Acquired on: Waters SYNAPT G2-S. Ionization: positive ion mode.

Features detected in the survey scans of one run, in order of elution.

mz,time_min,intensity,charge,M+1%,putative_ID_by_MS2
659.257,5.70,3.2e4,1,28,
621.301,5.70,2.2e4,1,29,
643.283,5.70,1.6e4,1,36,
269.226,5.70,8.9e3,1,23,
339.288,5.78,1.7e4,1,23,
581.307,5.78,1.1e4,1,29,
563.296,5.78,9.7e3,1,40,
138.054,5.78,8.7e3,-,-,
207.113,5.84,2.6e4,1,12,
313.273,5.92,3.4e4,1,20,
355.262,5.92,2.7e4,1,27,
160.133,5.92,2.4e4,1,8,
555.291,5.92,2.1e4,1,28,
537.281,5.92,2.0e4,-,-,
313.085,5.92,1.6e4,-,-,
208.043,5.92,1.5e4,-,-,
611.257,5.92,1.1e4,1,29,
101.060,5.92,1.1e4,-,-,
351.040,5.92,8.9e3,-,-,
155.082,5.92,8.8e3,-,-,
246.170,5.98,1.5e5,1,11,
187.097,5.98,1.4e4,1,12,
304.211,5.98,1.1e4,1,17,
338.189,6.12,2.0e4,1,24,
382.178,6.12,1.7e4,1,22,
290.159,6.18,8.0e4,1,12,
173.129,6.18,1.7e4,1,15,
187.108,6.18,9.6e3,-,-,
302.195,6.18,8.7e3,-,-,
546.281,6.26,3.1e4,1,28,
570.280,6.26,2.8e4,1,31,C28H45NO9P+
526.313,6.26,2.2e4,1,30,
508.302,6.26,1.1e4,-,-,
137.046,6.32,2.7e6,1,5,
307.043,6.32,1.4e6,1,10,
291.070,6.32,3.0e5,1,10,C10H12N4NaO5+
559.149,6.32,1.5e5,1,21,C20H24N8NaO10+
159.028,6.32,9.1e4,1,6,
603.291,6.32,7.9e4,1,29,
175.002,6.32,6.6e4,1,6,
341.305,6.32,6.4e4,1,20,
119.036,6.32,6.2e4,1,5,
110.035,6.32,5.8e4,-,-,
583.322,6.32,4.5e4,1,27,
565.312,6.32,3.6e4,1,28,
361.273,6.32,2.1e4,1,23,
659.257,6.32,2.0e4,1,30,
639.288,6.32,1.7e4,1,24,
643.285,6.32,1.5e4,1,33,
623.314,6.32,1.4e4,1,20,
621.300,6.32,1.3e4,1,36,
585.282,6.32,9.3e3,1,24,
661.268,6.32,8.1e3,1,16,
120.019,6.32,7.5e3,-,-,
269.088,6.40,1.2e4,-,-,
339.289,6.40,8.6e3,-,-,
581.307,6.40,8.1e3,1,30,
313.273,6.46,3.7e4,1,18,
555.291,6.46,2.0e4,1,27,
537.280,6.46,1.9e4,1,30,
329.025,6.46,1.1e4,1,11,
611.257,6.46,1.0e4,-,-,
344.999,6.46,9.3e3,1,14,
595.283,6.46,8.4e3,-,-,
305.160,6.52,1.9e4,1,15,
232.154,6.60,1.2e5,1,11,
173.081,6.60,1.1e4,-,-,
288.180,6.60,7.7e3,-,-,
423.162,6.66,1.4e4,1,18,
467.188,6.66,1.1e4,1,18,
382.179,6.75,4.0e5,1,18,
120.081,6.75,3.3e5,1,7,C8H10N+
338.189,6.75,2.2e5,1,16,
462.266,6.75,1.1e5,1,25,
185.098,6.75,4.4e4,1,16,
103.055,6.75,4.2e4,1,9,
179.068,6.75,3.7e4,1,8,
480.276,6.75,2.0e4,1,27,
379.136,6.75,2.0e4,-,-,
335.110,6.75,1.4e4,-,-,
166.087,6.75,1.2e4,-,-,
536.241,6.75,1.0e4,1,30,
337.252,6.75,9.6e3,-,-,
558.225,6.75,7.9e3,-,-,
554.253,6.75,7.7e3,-,-,
574.198,6.75,7.6e3,-,-,
150.078,6.81,1.3e4,-,-,
282.119,6.81,1.1e4,1,15,
188.071,6.89,2.4e5,1,11,
146.061,6.89,1.5e5,1,8,C9H8NO+
118.066,6.89,5.0e4,1,8,
144.081,6.89,4.6e4,-,-,
104.107,6.89,2.3e4,-,-,
170.060,6.89,1.8e4,-,-,
159.092,6.89,1.4e4,1,12,
785.394,6.89,9.3e3,-,-,
132.081,6.89,8.6e3,-,-,
143.073,6.89,7.7e3,-,-,
158.118,6.95,1.6e6,1,7,
196.074,7.01,3.2e5,1,7,
420.135,7.01,2.6e5,1,19,
153.041,7.01,1.1e5,1,6,
180.100,7.01,8.0e4,1,7,
404.161,7.01,6.1e4,1,17,
337.209,7.01,4.3e4,-,-,
136.015,7.01,3.1e4,-,-,
110.035,7.01,1.8e4,-,-,
278.132,7.01,1.7e4,-,-,
333.066,7.01,1.5e4,1,17,
332.206,7.01,9.6e3,1,18,
307.044,7.09,7.8e5,1,10,
175.002,7.09,4.0e4,-,-,
228.952,7.09,2.7e4,-,-,
266.161,7.09,2.3e4,1,13,
360.077,7.09,1.7e4,-,-,
230.070,7.09,1.0e4,1,9,
249.134,7.09,9.9e3,-,-,
301.143,7.09,9.6e3,-,-,
244.079,7.15,7.7e4,-,-,
167.082,7.15,5.7e4,1,9,
276.180,7.15,2.2e4,1,15,
138.055,7.15,1.9e4,1,6,
155.082,7.15,1.6e4,-,-,
125.071,7.15,1.3e4,-,-,
260.053,7.15,1.1e4,-,-,
430.316,7.15,8.3e3,-,-,
153.066,7.23,1.6e4,-,-,
132.102,7.23,1.0e4,-,-,
144.103,7.29,1.2e6,1,6,
182.058,7.29,3.0e5,1,7,
166.084,7.29,1.2e5,-,-,
283.162,7.29,1.2e4,-,-,
152.057,7.37,2.5e5,-,-,C5H6N5O+
322.054,7.37,5.5e4,1,11,
135.031,7.37,3.1e4,-,-,
306.081,7.37,2.3e4,-,-,
118.087,7.43,1.1e6,1,5,
156.042,7.43,2.3e5,1,5,
140.069,7.43,1.6e5,1,5,
257.147,7.43,1.2e5,-,-,
216.054,7.43,2.5e4,-,-,
112.053,7.43,1.9e4,-,-,
218.139,7.43,1.8e4,1,12,
204.044,7.49,8.5e4,-,-,
101.017,7.49,2.4e4,-,-,
167.049,7.63,5.2e4,1,6,
104.108,7.71,1.8e5,1,6,
439.100,7.77,9.8e3,-,-,
200.122,7.85,1.8e4,1,10,
141.049,7.85,1.7e4,-,-,
282.067,7.90,7.4e3,-,-,
634.314,7.96,8.9e3,-,-,
379.143,8.04,3.5e4,-,-,
335.153,8.04,2.7e4,1,19,
157.097,8.04,9.8e3,-,-,
120.102,8.10,7.8e4,1,6,
102.092,8.10,3.5e4,1,6,
163.969,8.10,1.3e4,-,-,
415.997,8.10,7.5e3,-,-,
262.165,8.18,1.6e5,1,12,
138.055,8.18,1.4e5,1,7,
811.029,8.24,1.7e4,1,21,
145.050,8.24,1.3e4,-,-,
201.934,8.24,9.6e3,-,-,
204.123,8.33,1.2e5,1,9,
136.076,8.33,6.2e4,1,8,
119.050,8.33,4.6e4,-,-,
123.045,8.33,3.1e4,-,-,
147.045,8.33,2.8e4,-,-,
165.055,8.33,2.3e4,-,-,
401.250,8.33,1.3e4,-,-,
430.155,8.33,1.2e4,-,-,
182.081,8.33,8.2e3,-,-,
126.022,8.45,1.1e5,-,-,
414.000,8.45,5.2e4,-,-,
789.044,8.45,2.1e4,1,24,
108.012,8.45,1.7e4,-,-,
539.019,8.45,1.5e4,-,-,
398.027,8.45,1.4e4,-,-,
251.036,8.45,8.6e3,-,-,
664.030,8.45,7.6e3,1,31,
773.074,8.53,1.7e5,1,18,
186.087,8.53,1.2e5,-,-,
402.125,8.53,8.6e4,1,17,
366.058,8.53,7.0e4,-,-,
276.144,8.53,6.4e4,1,14,
258.133,8.53,2.9e4,-,-,
230.138,8.53,1.9e4,1,14,
163.978,8.53,1.3e4,-,-,
174.124,8.53,1.2e4,-,-,
136.062,8.59,1.3e5,-,-,
198.087,8.59,8.4e4,-,-,
110.072,8.59,6.6e4,-,-,
156.077,8.59,2.7e4,-,-,
144.066,8.59,2.2e4,-,-,
148.097,8.59,1.9e4,-,-,
496.338,8.59,1.5e4,1,27,
157.061,8.59,1.4e4,-,-,
111.056,8.59,1.3e4,-,-,
213.087,8.59,8.8e3,-,-,
248.149,8.67,1.9e6,1,10,
189.076,8.67,8.1e4,-,-,
617.359,8.67,2.9e4,-,-,
460.168,8.67,2.7e4,-,-,
348.169,8.67,2.6e4,-,-,
276.090,8.67,2.1e4,-,-,
103.039,8.67,1.6e4,-,-,
294.100,8.67,1.3e4,-,-,
145.050,8.67,1.2e4,-,-,
379.120,8.73,3.7e4,-,-,
192.123,8.73,3.1e4,1,9,
201.087,8.73,2.8e4,-,-,
203.053,8.73,2.6e4,-,-,
395.094,8.73,2.4e4,-,-,
375.223,8.73,2.4e4,1,20,
183.077,8.73,2.4e4,-,-,
212.105,8.73,1.8e4,-,-,
624.293,8.73,1.8e4,-,-,
307.043,8.73,1.5e4,-,-,
158.093,8.73,9.7e3,-,-,
220.118,8.73,7.6e3,-,-,
249.134,8.73,7.4e3,-,-,
165.066,8.73,7.4e3,-,-,
380.095,8.82,2.9e5,1,11,
364.121,8.82,1.8e5,1,12,C12H23NNaO10+
202.069,8.82,3.5e4,-,-,
162.113,8.82,2.5e4,-,-,
277.090,8.82,2.0e4,-,-,
143.031,8.82,1.8e4,-,-,
260.053,8.82,1.1e4,-,-,
342.139,8.82,8.3e3,-,-,
134.082,8.82,8.1e3,-,-,
204.134,8.88,2.9e5,1,8,
795.363,8.88,1.0e5,1,37,
516.313,8.88,7.7e4,-,-,
157.097,8.88,6.0e4,1,7,
262.128,8.88,4.0e4,-,-,
216.098,8.88,2.2e4,-,-,
241.155,8.88,2.1e4,-,-,
158.129,8.88,1.9e4,-,-,
216.123,8.88,1.6e4,-,-,
227.103,8.88,1.1e4,-,-,
116.071,8.88,1.1e4,-,-,
280.159,8.94,4.9e4,1,15,
324.148,8.94,2.0e4,-,-,
186.106,9.02,2.0e6,1,8,
230.096,9.02,9.3e5,1,9,C9H16N3O2S+
457.168,9.02,3.7e5,1,19,
497.138,9.02,3.6e5,1,19,
127.033,9.02,3.2e5,1,5,
268.052,9.02,3.0e5,1,9,
481.165,9.02,1.7e5,1,20,
495.123,9.02,1.7e5,1,20,
252.078,9.02,7.7e4,-,-,
479.149,9.02,6.8e4,1,21,
184.090,9.02,5.4e4,-,-,
164.989,9.02,4.4e4,-,-,
185.097,9.02,3.1e4,-,-,
310.115,9.02,2.9e4,1,16,
398.094,9.02,2.6e4,1,21,
326.111,9.02,2.6e4,1,15,
224.062,9.02,1.5e4,-,-,
436.050,9.02,1.4e4,-,-,
229.087,9.02,1.2e4,-,-,
297.144,9.02,1.1e4,-,-,
200.121,9.02,1.0e4,-,-,
354.105,9.02,1.0e4,-,-,
413.178,9.02,9.6e3,-,-,
245.107,9.02,8.9e3,-,-,
686.253,9.02,7.9e3,-,-,
392.060,9.02,7.8e3,-,-,
244.075,9.02,7.8e3,-,-,
176.128,9.08,2.0e5,1,8,
245.161,9.08,7.5e4,-,-,
117.055,9.08,1.2e4,-,-,
203.139,9.17,3.3e5,-,-,
144.066,9.17,1.6e4,-,-,
160.097,9.23,1.7e5,1,8,
100.076,9.23,2.2e4,-,-,
758.219,9.23,1.3e4,1,66,
832.237,9.23,1.0e4,1,83,
684.201,9.23,7.4e3,-,-,
270.064,9.31,3.2e5,1,8,C8H16NO7S+
417.245,9.31,2.8e5,-,-,C17H33N6O6+
252.054,9.31,1.6e5,1,9,
326.030,9.31,4.2e4,-,-,
143.082,9.31,2.8e4,-,-,
204.032,9.31,2.8e4,-,-,
138.022,9.31,2.3e4,-,-,
348.012,9.31,1.4e4,-,-,
510.194,9.37,2.4e4,-,-,
283.062,9.37,1.1e4,-,-,
261.144,9.43,2.7e4,-,-,
132.102,9.43,1.5e4,-,-,
306.007,9.43,7.9e3,-,-,
363.986,9.52,7.4e5,1,8,
243.944,9.52,1.8e5,-,-,
308.019,9.52,7.2e4,-,-,
290.009,9.52,6.1e4,-,-,
126.022,9.52,4.8e4,-,-,
168.033,9.52,2.6e4,-,-,
234.043,9.52,2.1e4,-,-,
288.074,9.52,1.5e4,-,-,
201.934,9.52,1.1e4,-,-,
192.033,9.52,8.8e3,-,-,
292.007,9.52,7.5e3,-,-,
469.096,9.58,3.1e5,1,16,
507.051,9.58,4.7e4,-,-,
137.046,9.58,9.1e3,-,-,
156.042,9.58,7.8e3,-,-,
195.977,9.66,6.1e4,-,-,
165.967,9.72,2.3e5,-,-,
167.965,9.72,2.7e4,-,-,
361.920,9.80,2.0e4,-,-,
263.943,9.80,1.9e4,-,-,
401.855,9.80,1.3e4,-,-,
557.874,9.80,1.2e4,-,-,
833.696,9.80,9.6e3,1,30,
499.831,9.80,9.5e3,-,-,
597.808,9.80,9.0e3,-,-,
695.786,9.80,8.9e3,-,-,
176.876,9.86,1.1e6,1,1,
136.941,9.86,1.3e5,-,-,
332.894,9.86,7.7e4,-,-,
234.917,9.86,7.4e4,-,-,
372.828,9.86,4.9e4,-,-,
200.068,9.86,3.9e4,-,-,
528.848,9.86,3.0e4,-,-,
470.805,9.86,2.9e4,1,10,
666.759,9.86,2.7e4,1,16,
804.671,9.86,2.4e4,1,26,
568.782,9.86,2.4e4,-,-,
334.892,9.86,2.0e4,-,-,
764.735,9.86,1.7e4,1,18,
608.716,9.86,1.7e4,1,13,
138.939,9.86,1.5e4,-,-,
374.827,9.86,1.5e4,-,-,
236.915,9.86,1.5e4,-,-,
290.883,9.86,1.4e4,-,-,
330.819,9.86,1.4e4,-,-,
706.693,9.86,1.3e4,-,-,
180.872,9.86,1.3e4,-,-,
570.780,9.86,1.2e4,-,-,
486.837,9.86,1.1e4,-,-,
526.771,9.86,1.1e4,-,-,
428.795,9.86,1.0e4,-,-,
624.749,9.86,9.6e3,-,-,
762.659,9.86,9.6e3,-,-,
708.692,9.86,9.2e3,-,-,
764.657,9.86,8.3e3,-,-,
512.738,9.86,8.2e3,-,-,
314.787,9.93,2.1e4,-,-,
412.763,9.93,2.0e4,1,5,
510.740,9.93,1.6e4,-,-,
370.753,9.93,1.4e4,-,-,
176.931,9.93,8.9e3,-,-,
746.627,9.93,8.7e3,1,40,
566.706,9.93,8.0e3,-,-,
844.604,9.93,7.8e3,1,51,
316.785,9.93,7.5e3,-,-,
452.698,10.01,1.7e4,-,-,
272.977,10.01,9.2e3,-,-,
590.610,10.01,8.1e3,-,-,
454.697,10.01,7.4e3,-,-,
162.113,10.07,2.7e5,1,7,
447.024,10.07,2.2e4,-,-,
103.039,10.07,2.0e4,-,-,
639.201,10.07,1.4e4,-,-,
189.123,10.07,9.7e3,-,-,
350.014,10.07,8.6e3,-,-,
348.070,10.21,8.7e4,-,-,
305.178,10.21,7.7e4,-,-,
236.079,10.29,2.7e5,-,-,
745.418,10.29,9.0e4,-,-,
136.062,10.36,1.3e5,1,6,
422.105,10.36,6.5e4,1,12,
130.050,10.36,4.6e4,-,-,
276.145,10.36,2.5e4,-,-,
588.189,10.42,1.3e5,1,24,
359.203,10.42,7.9e4,1,17,
244.075,10.42,3.3e4,-,-,
231.170,10.42,1.7e4,-,-,
229.154,10.42,1.7e4,-,-,
110.072,10.50,7.2e4,1,6,
248.113,10.50,5.4e4,-,-,
273.108,10.50,3.9e4,-,-,
156.077,10.50,3.3e4,1,7,C6H9N3O2 [M+H]+
347.085,10.50,3.0e4,-,-,
291.118,10.50,9.5e3,-,-,
309.129,10.50,9.3e3,-,-,
146.118,10.56,2.1e5,-,-,
332.170,10.56,9.2e4,-,-,
217.129,10.56,1.5e4,-,-,
598.172,10.56,8.5e3,-,-,
290.160,10.64,2.3e6,1,12,
350.084,10.64,1.8e4,-,-,
180.088,10.64,1.4e4,-,-,
233.113,10.64,1.1e4,-,-,
216.086,10.64,1.1e4,-,-,
268.051,10.64,1.0e4,1,14,
